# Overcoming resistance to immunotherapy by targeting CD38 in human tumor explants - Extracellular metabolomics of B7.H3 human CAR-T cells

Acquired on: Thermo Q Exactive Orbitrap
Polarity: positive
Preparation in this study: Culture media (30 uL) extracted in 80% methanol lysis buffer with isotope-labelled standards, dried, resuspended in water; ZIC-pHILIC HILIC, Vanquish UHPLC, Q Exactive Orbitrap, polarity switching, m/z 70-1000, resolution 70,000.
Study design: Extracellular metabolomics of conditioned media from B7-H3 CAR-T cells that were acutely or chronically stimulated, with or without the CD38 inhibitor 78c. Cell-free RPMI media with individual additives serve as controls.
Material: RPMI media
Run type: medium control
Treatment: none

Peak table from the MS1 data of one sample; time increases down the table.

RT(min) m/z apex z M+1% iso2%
4.34 150.103 1.6e6 - - -
4.34 188.092 1.5e6 - - -
4.34 177.114 1.4e6 - - -
4.34 148.087 1.4e6 - - -
4.34 205.109 1.4e6 - - -
4.34 126.103 1.3e6 - - -
4.34 138.103 1.3e6 - - -
4.34 232.119 1.3e6 - - -
4.34 191.093 1.2e6 - - -
4.34 217.119 1.2e6 - - -
4.34 144.113 1.2e6 - - -
4.34 209.103 1.2e6 - - -
4.34 128.082 1.2e6 - - -
4.34 176.093 1.1e6 - - -
4.34 111.092 1.1e6 - - -
4.34 165.114 1.1e6 - - -
4.34 178.098 1.0e6 - - -
4.34 158.093 9.9e5 - - -
4.34 142.098 9.7e5 - - -
4.34 216.124 8.3e5 - - -
4.34 130.098 8.3e5 - - -
4.34 246.135 8.2e5 - - -
4.34 168.077 8.1e5 - - -
4.34 211.119 7.8e5 - - -
4.34 218.103 7.8e5 - - -
4.34 259.129 7.5e5 - - -
4.34 195.124 7.4e5 - - -
4.34 204.124 7.3e5 - - -
4.34 150.066 7.0e5 - - -
4.34 244.119 6.4e5 - - -
4.34 72.044 5.5e5 - - -
4.34 134.118 5.3e5 - - -
4.34 253.131 5.1e5 - - -
4.34 208.108 4.5e5 - - -
4.34 256.130 4.5e5 - - -
4.34 228.124 4.2e5 - - -
4.34 286.140 4.1e5 - - -
4.34 231.135 4.1e5 - - -
4.34 221.104 4.0e5 - - -
4.34 241.119 4.0e5 - - -
4.34 316.151 3.9e5 - - -
4.34 189.069 3.7e5 - - -
4.34 225.135 3.7e5 - - -
4.34 264.144 3.7e5 - - -
4.34 272.124 3.7e5 - - -
4.34 245.150 3.6e5 - - -
4.36 114.037 2.3e6 - - -
4.36 347.083 9.0e5 - - -
4.36 481.176 6.1e5 - - -
4.38 186.076 3.3e6 1 13 -
4.38 250.092 1.7e6 1 16 -
4.38 312.105 7.3e5 - - -
4.38 144.079 5.9e5 - - -
4.38 124.063 5.9e5 - - -
4.38 298.176 4.7e5 - - -
4.40 242.100 2.8e6 - - -
4.40 134.027 1.3e6 - - -
4.40 107.060 1.1e6 - - -
4.40 407.183 9.0e5 - - -
4.40 246.114 6.2e5 - - -
4.40 465.133 4.7e5 - - -
4.42 202.108 2.4e6 - - -
4.42 727.208 2.0e6 - - -
4.42 297.108 1.5e6 - - -
4.42 353.135 1.4e6 - - -
4.42 136.062 1.3e6 - - -
4.42 324.092 1.2e6 - - -
4.42 222.087 1.1e6 - - -
4.42 377.094 8.6e5 - - -
4.42 184.097 7.8e5 - - -
4.42 353.087 6.8e5 - - -
4.42 199.072 5.6e5 - - -
4.42 127.039 4.4e5 - - -
4.44 126.055 3.2e6 - - -
4.44 353.146 7.0e5 - - -
4.44 267.078 5.5e5 - - -
4.44 347.104 4.8e5 - - -
4.44 159.092 3.8e5 - - -
4.46 201.087 1.6e6 - - -
4.46 187.072 7.6e5 - - -
4.46 223.108 3.7e5 - - -
4.48 217.082 1.0e6 - - -
4.48 198.077 9.7e5 - - -
4.48 200.103 7.2e5 - - -
4.48 180.113 5.6e5 - - -
4.48 290.087 3.7e5 - - -
4.49 204.087 2.9e6 - - -
4.49 597.205 1.8e6 1 34 -
4.49 146.118 1.4e6 - - -
4.49 550.197 1.2e6 1 29 -
4.49 467.196 1.2e6 - - -
4.49 261.108 1.1e6 - - -
4.49 166.050 7.0e5 - - -
4.51 422.186 3.5e6 1 26 -
4.51 214.071 2.5e6 1 13 -
4.51 403.183 2.0e6 1 24 -
4.51 114.060 1.9e6 - - -
4.51 114.097 1.2e6 - - -
4.51 397.081 1.1e6 1 22 -
4.51 123.040 7.8e5 - - -
4.51 469.195 7.5e5 - - -
4.51 359.158 5.6e5 - - -
4.51 469.176 5.3e5 - - -
4.51 231.149 4.4e5 - - -
4.51 139.069 4.1e5 - - -
4.51 413.054 4.0e5 - - -
4.53 210.134 3.4e6 - - -
4.53 164.118 2.8e6 1 12 -
4.53 182.129 2.1e6 - - -
4.53 169.134 1.1e6 - - -
4.53 125.090 4.3e5 - - -
4.53 162.039 4.2e5 - - -
4.55 166.073 2.5e6 - - -
4.55 86.071 2.0e6 - - -
4.55 173.092 1.6e6 - - -
4.55 267.109 3.9e5 - - -
4.57 114.058 7.9e5 - - -
4.57 114.050 5.0e5 - - -
4.57 220.112 3.9e5 - - -
4.57 392.288 3.6e5 - - -
4.59 114.033 2.4e6 - - -
4.59 114.080 1.2e6 - - -
4.59 198.097 8.0e5 - - -
4.59 488.158 5.8e5 - - -
4.59 211.137 3.8e5 - - -
4.63 129.066 2.7e6 - - -
4.63 228.122 1.9e6 - - -
4.63 129.103 5.8e5 - - -
4.65 212.103 2.3e6 1 16 -
4.65 198.078 1.0e6 - - -
4.65 328.161 4.3e5 - - -
4.67 290.059 2.9e6 1 25 -
4.67 128.034 1.2e6 - - -
4.67 139.070 4.3e5 - - -
4.67 438.180 3.7e5 - - -
4.67 118.082 3.6e5 - - -
4.69 137.082 3.0e6 - - -
4.69 73.076 2.1e6 - - -
4.69 140.082 2.1e6 - - -
4.69 151.098 1.9e6 - - -
4.69 339.141 1.9e6 - - -
4.69 110.071 1.9e6 - - -
4.69 136.087 1.8e6 - - -
4.69 114.073 1.7e6 - - -
4.69 155.093 1.2e6 - - -
4.69 168.113 1.1e6 - - -
4.69 114.053 1.1e6 - - -
4.69 179.093 1.1e6 - - -
4.69 97.076 1.1e6 - - -
4.69 127.087 1.1e6 - - -
4.69 125.082 1.0e6 - - -
4.69 206.103 9.1e5 - - -
4.69 116.073 8.5e5 - - -
4.69 101.071 8.1e5 - - -
4.69 178.098 8.0e5 - - -
4.69 111.092 5.3e5 - - -
4.69 176.092 4.7e5 - - -
4.69 152.022 4.1e5 - - -
4.69 186.096 3.7e5 - - -
4.71 215.103 3.6e6 - - -
4.71 402.115 3.5e6 1 19 -
4.71 118.065 3.4e6 - - -
4.71 86.060 1.8e6 - - -
4.71 198.079 9.5e5 - - -
4.71 333.177 9.3e5 - - -
4.71 350.121 5.8e5 - - -
4.71 441.198 4.5e5 - - -
4.71 242.158 4.1e5 - - -
4.71 198.013 3.6e5 - - -
4.72 358.154 3.5e6 - - -
4.72 226.082 1.8e6 - - -
4.72 278.087 1.6e6 - - -
4.72 311.037 1.1e6 - - -
4.72 237.087 1.1e6 - - -
4.72 198.080 7.9e5 - - -
4.72 96.056 4.1e5 - - -
4.74 170.093 1.4e6 - - -
4.74 193.109 1.3e6 - - -
4.74 508.187 1.1e6 - - -
4.74 468.183 7.0e5 - - -
4.74 200.140 5.6e5 - - -
4.74 246.135 5.3e5 - - -
4.74 109.076 5.1e5 - - -
4.76 241.155 2.9e6 - - -
4.76 74.060 5.2e5 - - -
4.76 292.118 3.7e5 - - -
4.78 705.226 2.4e6 - - -
4.78 114.036 2.3e6 - - -
4.78 88.076 9.6e5 - - -
4.78 233.096 9.0e5 - - -
4.78 229.108 8.8e5 - - -
4.78 322.176 6.6e5 - - -
4.78 357.118 6.5e5 - - -
4.78 231.124 5.8e5 - - -
4.80 353.135 1.5e6 - - -
4.80 298.114 7.1e5 - - -
4.80 377.105 6.5e5 - - -
4.82 353.139 2.2e6 - - -
4.84 120.084 3.4e6 1 17 -
4.84 166.092 3.3e6 - - -
